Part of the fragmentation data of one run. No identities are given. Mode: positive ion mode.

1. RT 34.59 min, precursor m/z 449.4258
mz[114.9876] = 38, mz[385.1781] = 197, mz[387.2789] = 45, mz[388.3503] = 31, mz[404.3140] = 221, mz[405.3242] = 82, mz[417.3192] = 66, mz[418.3087] = 41, mz[419.3161] = 109, mz[420.3351] = 67, mz[421.3089] = 40, mz[422.3333] = 467, mz[423.3471] = 106, mz[429.3449] = 30, mz[433.1951] = 74, mz[440.3376] = 73, mz[447.3445] = 999

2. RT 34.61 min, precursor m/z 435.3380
mz[98.9708] = 41, mz[105.0614] = 85, mz[118.9891] = 38, mz[158.9594] = 45, mz[261.2464] = 44, mz[264.9745] = 41, mz[276.1581] = 42, mz[287.1469] = 41, mz[299.1629] = 41, mz[301.1355] = 86, mz[301.2365] = 75, mz[321.1197] = 110, mz[327.2233] = 53, mz[346.7404] = 41, mz[347.1877] = 43, mz[356.1316] = 39, mz[358.9856] = 39, mz[369.2141] = 44, mz[371.2299] = 48, mz[387.1142] = 40, mz[389.1290] = 40, mz[389.2820] = 43, mz[390.1610] = 61, mz[391.1450] = 72, mz[405.3300] = 495, mz[406.3351] = 103, mz[408.2440] = 89, mz[409.1492] = 72, mz[409.3113] = 43, mz[416.2426] = 39, mz[419.3202] = 43, mz[419.8580] = 46, mz[432.3426] = 46, mz[433.3438] = 999

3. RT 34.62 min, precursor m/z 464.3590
mz[95.0750] = 76, mz[102.1208] = 195, mz[107.0822] = 80, mz[121.0945] = 95, mz[301.1306] = 279, mz[302.1422] = 96, mz[329.1523] = 86, mz[374.9208] = 69, mz[381.1541] = 84, mz[385.1751] = 999, mz[386.1756] = 327, mz[387.1845] = 100, mz[387.3740] = 80, mz[388.3490] = 823, mz[389.3624] = 75, mz[394.2119] = 136, mz[405.3194] = 115, mz[406.3091] = 68, mz[407.3262] = 267, mz[409.1574] = 70, mz[419.2098] = 69, mz[419.3247] = 159, mz[420.2211] = 193, mz[420.7639] = 71, mz[421.3404] = 227, mz[422.3416] = 90, mz[431.3371] = 97, mz[432.3456] = 109, mz[433.3470] = 118, mz[434.2005] = 113, mz[434.3430] = 97, mz[452.3515] = 140, mz[453.3493] = 72, mz[461.3657] = 92, mz[462.3855] = 541, mz[462.8140] = 85

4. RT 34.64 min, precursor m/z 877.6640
mz[103.0701] = 85, mz[288.9187] = 97, mz[385.1700] = 395, mz[386.1777] = 146, mz[386.9984] = 88, mz[408.2393] = 101, mz[409.3145] = 159, mz[433.3376] = 102, mz[449.2664] = 95, mz[453.1721] = 121, mz[453.3012] = 188, mz[469.3280] = 183, mz[470.3661] = 82, mz[471.3727] = 126, mz[486.8098] = 80, mz[487.3860] = 80, mz[541.4376] = 99, mz[577.8622] = 87, mz[595.3957] = 122, mz[596.4183] = 195, mz[597.4161] = 217, mz[706.4618] = 183, mz[768.0055] = 81, mz[799.6939] = 81, mz[808.7927] = 80, mz[812.1636] = 94, mz[812.5632] = 203, mz[813.5867] = 156, mz[834.4691] = 90, mz[845.5815] = 117, mz[867.5398] = 82, mz[868.7982] = 88, mz[873.8517] = 88, mz[874.8640] = 104, mz[875.1467] = 85, mz[877.6658] = 999

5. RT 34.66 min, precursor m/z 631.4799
mz[110.0549] = 8, mz[125.0530] = 9, mz[133.0966] = 10, mz[155.0692] = 14, mz[271.1404] = 9, mz[288.9217] = 8, mz[367.3204] = 8, mz[375.2383] = 10, mz[385.1800] = 22, mz[405.2946] = 11, mz[409.3496] = 10, mz[411.3537] = 11, mz[419.2480] = 9, mz[422.2713] = 9, mz[427.3036] = 14, mz[453.1836] = 9, mz[461.2841] = 9, mz[468.3155] = 9, mz[469.3267] = 202, mz[470.3316] = 89, mz[471.3254] = 18, mz[491.3176] = 13, mz[505.3505] = 18, mz[520.3026] = 8, mz[545.3721] = 8, mz[583.3398] = 9, mz[585.7244] = 9, mz[597.4305] = 8, mz[613.4495] = 10, mz[628.5275] = 31, mz[628.7263] = 14, mz[628.9139] = 10, mz[629.1088] = 31, mz[629.4915] = 123, mz[629.8831] = 21, mz[631.4838] = 999

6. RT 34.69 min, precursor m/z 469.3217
mz[329.1716] = 999, mz[330.1700] = 187, mz[467.3525] = 66

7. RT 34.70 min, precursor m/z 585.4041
mz[385.1765] = 15, mz[583.4468] = 7, mz[585.4128] = 999

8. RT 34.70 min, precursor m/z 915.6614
mz[329.1655] = 78, mz[330.1789] = 69, mz[469.3279] = 781, mz[470.3301] = 999, mz[471.3448] = 462, mz[472.3649] = 94, mz[473.4312] = 60

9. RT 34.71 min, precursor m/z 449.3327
mz[93.0290] = 44, mz[107.0804] = 32, mz[121.0272] = 276, mz[122.0300] = 32, mz[149.0234] = 999, mz[150.0285] = 59, mz[151.0261] = 39, mz[167.0335] = 42, mz[385.1803] = 92, mz[397.3706] = 33, mz[419.3131] = 44, mz[429.3643] = 32, mz[447.3451] = 938

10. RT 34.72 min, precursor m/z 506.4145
mz[99.0400] = 57, mz[109.0944] = 80, mz[138.0444] = 59, mz[309.2463] = 58, mz[331.2260] = 64, mz[375.1646] = 75, mz[379.1544] = 218, mz[380.1660] = 103, mz[381.7950] = 72, mz[385.1707] = 109, mz[397.1691] = 91, mz[415.1890] = 117, mz[417.2093] = 88, mz[427.3015] = 77, mz[431.3229] = 78, mz[433.1947] = 999, mz[434.1954] = 198, mz[435.1774] = 65, mz[437.2330] = 141, mz[437.3577] = 70, mz[441.2209] = 67, mz[445.3437] = 238, mz[446.3693] = 82, mz[447.3576] = 255, mz[448.3571] = 148, mz[449.3835] = 103, mz[451.1977] = 304, mz[477.2149] = 486, mz[478.2177] = 265, mz[479.2180] = 118, mz[490.4677] = 58, mz[493.2021] = 90, mz[503.4174] = 152, mz[504.3440] = 216, mz[504.4537] = 415, mz[506.4139] = 752

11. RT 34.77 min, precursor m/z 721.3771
mz[385.1757] = 56, mz[585.4100] = 501, mz[586.4109] = 158, mz[587.4200] = 37, mz[718.5894] = 74, mz[719.5417] = 999

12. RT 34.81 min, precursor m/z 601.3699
mz[123.1178] = 88, mz[279.1678] = 69, mz[349.2260] = 58, mz[385.1778] = 270, mz[393.3027] = 116, mz[395.3781] = 96, mz[401.1525] = 190, mz[403.2323] = 89, mz[410.3746] = 67, mz[411.2361] = 63, mz[421.3394] = 87, mz[426.3397] = 90, mz[437.3453] = 71, mz[438.2874] = 65, mz[453.4019] = 65, mz[469.3398] = 107, mz[471.3772] = 239, mz[485.5681] = 63, mz[523.3466] = 74, mz[533.0164] = 61, mz[541.3812] = 69, mz[543.3298] = 101, mz[543.4528] = 61, mz[545.1400] = 107, mz[557.3951] = 94, mz[561.3416] = 58, mz[567.4152] = 80, mz[571.2877] = 98, mz[573.3333] = 142, mz[580.1742] = 62, mz[585.4717] = 106, mz[587.5176] = 67, mz[598.4162] = 103, mz[598.5128] = 109, mz[599.4964] = 999, mz[599.6990] = 144

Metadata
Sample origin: Streptomyces
MS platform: GCT
Study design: Streptomyces isolates were obtained from marine sponges around an island and profiled by mass spectrometry. The runs are four different isolates without replicates or a designed comparison.
Setting: marine sponge-associated
Material: bacterial culture isolated from marine sponge
Study: Streptomyces from around Sabang island
Tags: Marine Bacteria, Streptomyces
